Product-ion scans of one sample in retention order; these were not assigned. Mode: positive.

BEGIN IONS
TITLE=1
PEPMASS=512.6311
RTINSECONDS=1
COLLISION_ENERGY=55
53.975 65
70.068 73
267.015 80
270.340 100
316.362 92
END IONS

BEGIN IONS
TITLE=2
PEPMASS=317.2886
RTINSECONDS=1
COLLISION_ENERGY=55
120.139 84
139.849 87
165.190 83
248.925 100
END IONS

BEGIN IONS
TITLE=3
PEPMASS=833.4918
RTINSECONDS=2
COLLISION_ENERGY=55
84.930 90
102.089 81
191.070 88
709.152 100
END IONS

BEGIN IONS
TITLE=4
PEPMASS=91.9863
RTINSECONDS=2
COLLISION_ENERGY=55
59.281 74
75.018 100
END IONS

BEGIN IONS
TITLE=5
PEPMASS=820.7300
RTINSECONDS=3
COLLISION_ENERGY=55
60.292 78
80.673 98
116.430 79
127.743 84
215.130 100
345.832 82
506.165 88
END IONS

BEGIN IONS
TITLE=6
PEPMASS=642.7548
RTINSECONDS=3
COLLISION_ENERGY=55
64.465 83
65.093 82
76.229 100
89.169 93
109.380 95
END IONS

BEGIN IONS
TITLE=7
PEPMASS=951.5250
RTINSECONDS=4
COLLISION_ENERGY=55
78.102 77
114.786 99
118.082 77
123.590 85
167.362 100
167.600 85
401.241 97
END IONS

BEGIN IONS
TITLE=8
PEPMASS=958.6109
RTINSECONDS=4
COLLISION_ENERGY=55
93.793 81
95.693 90
101.021 84
116.178 81
129.400 100
140.303 94
185.281 96
373.298 89
850.406 100
END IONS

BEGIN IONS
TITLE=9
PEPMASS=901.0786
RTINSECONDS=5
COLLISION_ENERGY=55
100.996 92
112.392 81
409.147 100
END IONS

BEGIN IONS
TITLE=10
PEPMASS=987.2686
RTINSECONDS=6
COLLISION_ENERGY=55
73.576 100
76.405 71
79.433 69
145.776 92
197.755 92
200.392 76
283.560 98
482.628 86
743.852 95
879.438 87
END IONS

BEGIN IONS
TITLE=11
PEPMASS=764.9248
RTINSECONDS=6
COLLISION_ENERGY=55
54.082 75
56.715 66
60.195 78
78.376 67
103.275 96
124.323 88
142.230 83
186.365 88
207.594 79
491.380 100
END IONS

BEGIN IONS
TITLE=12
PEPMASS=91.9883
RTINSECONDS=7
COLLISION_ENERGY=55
51.867 100
END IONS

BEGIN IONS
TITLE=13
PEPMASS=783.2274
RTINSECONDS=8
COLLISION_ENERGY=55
235.120 78
388.228 92
427.765 90
635.348 100
715.504 95
END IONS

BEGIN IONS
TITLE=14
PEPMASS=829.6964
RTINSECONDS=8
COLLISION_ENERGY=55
107.013 100
314.800 97
377.904 89
481.544 84
END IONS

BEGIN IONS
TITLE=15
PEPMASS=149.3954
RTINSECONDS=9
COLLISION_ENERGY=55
54.564 80
58.955 78
61.522 100
68.670 91
75.009 94
END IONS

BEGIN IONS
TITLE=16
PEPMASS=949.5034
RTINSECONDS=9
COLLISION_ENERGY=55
69.412 82
74.134 64
87.874 74
106.197 74
127.766 82
157.621 69
164.430 100
184.937 82
252.701 96
635.448 95
END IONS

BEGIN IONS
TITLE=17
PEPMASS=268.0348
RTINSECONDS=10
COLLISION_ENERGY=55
50.115 76
50.567 77
54.220 77
54.569 91
59.876 82
84.421 80
89.721 89
163.837 88
168.251 100
201.836 97
END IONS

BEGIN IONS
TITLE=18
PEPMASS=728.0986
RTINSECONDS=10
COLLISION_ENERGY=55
120.921 86
201.975 77
293.222 85
420.829 84
437.325 84
467.079 100
END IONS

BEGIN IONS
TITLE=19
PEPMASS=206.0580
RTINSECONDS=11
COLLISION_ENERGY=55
55.934 83
59.050 91
65.078 87
84.076 100
END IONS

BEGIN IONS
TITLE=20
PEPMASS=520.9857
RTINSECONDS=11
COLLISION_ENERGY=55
57.464 87
58.675 78
68.329 76
86.558 84
87.302 83
201.312 83
203.778 91
239.591 100
274.291 96
319.787 91
END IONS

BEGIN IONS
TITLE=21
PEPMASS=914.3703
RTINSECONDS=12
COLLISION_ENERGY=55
84.900 73
107.964 74
319.700 91
339.006 100
END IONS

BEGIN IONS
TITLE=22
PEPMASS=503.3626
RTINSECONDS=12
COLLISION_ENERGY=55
62.956 81
110.021 90
170.186 99
180.803 100
END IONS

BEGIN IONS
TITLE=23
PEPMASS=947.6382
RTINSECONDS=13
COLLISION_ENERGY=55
73.509 92
84.196 93
92.714 71
132.275 84
137.505 79
143.273 91
249.415 91
292.316 77
737.337 88
850.565 100
END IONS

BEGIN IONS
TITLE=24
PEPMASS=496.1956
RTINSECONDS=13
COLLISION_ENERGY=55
50.948 73
52.061 72
80.989 80
140.061 100
239.163 92
END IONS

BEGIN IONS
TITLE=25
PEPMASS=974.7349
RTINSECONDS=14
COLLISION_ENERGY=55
332.204 73
353.995 69
423.701 100
442.744 76
554.940 87
692.617 84
755.713 77
END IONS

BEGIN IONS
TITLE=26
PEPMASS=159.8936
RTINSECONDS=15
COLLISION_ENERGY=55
58.115 83
58.948 88
69.028 78
70.144 94
72.037 78
82.223 81
114.336 88
125.675 100
END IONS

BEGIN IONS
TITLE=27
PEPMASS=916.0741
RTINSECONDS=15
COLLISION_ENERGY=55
71.799 96
75.662 91
98.260 84
112.688 92
122.110 91
180.142 96
258.339 100
322.912 95
399.578 97
END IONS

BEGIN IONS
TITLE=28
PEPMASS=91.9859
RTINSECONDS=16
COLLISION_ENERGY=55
53.334 82
56.187 79
66.352 86
74.447 100
END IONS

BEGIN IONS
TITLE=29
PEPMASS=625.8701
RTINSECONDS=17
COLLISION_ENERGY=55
58.168 74
60.805 76
65.633 77
67.205 84
106.605 84
109.650 81
114.325 84
150.421 84
166.235 100
215.243 94
281.970 99
END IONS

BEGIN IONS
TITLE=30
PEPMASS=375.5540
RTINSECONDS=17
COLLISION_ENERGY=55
55.208 71
56.261 75
58.149 83
66.377 85
75.009 74
78.644 80
87.853 78
134.386 81
148.213 78
166.263 85
168.941 87
196.330 100
END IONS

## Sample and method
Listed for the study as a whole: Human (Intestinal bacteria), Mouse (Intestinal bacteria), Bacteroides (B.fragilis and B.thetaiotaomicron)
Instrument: Thermo Q-Exactive HF
Study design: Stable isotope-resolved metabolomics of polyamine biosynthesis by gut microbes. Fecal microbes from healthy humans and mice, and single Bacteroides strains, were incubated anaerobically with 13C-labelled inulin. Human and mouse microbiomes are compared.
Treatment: 13C-labelled inulin tracer
Method: Fmoc-derivatization-LC-HRMS
Time: 24 h
Material: microbial cells
Sample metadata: sample source: mouse feces
Project: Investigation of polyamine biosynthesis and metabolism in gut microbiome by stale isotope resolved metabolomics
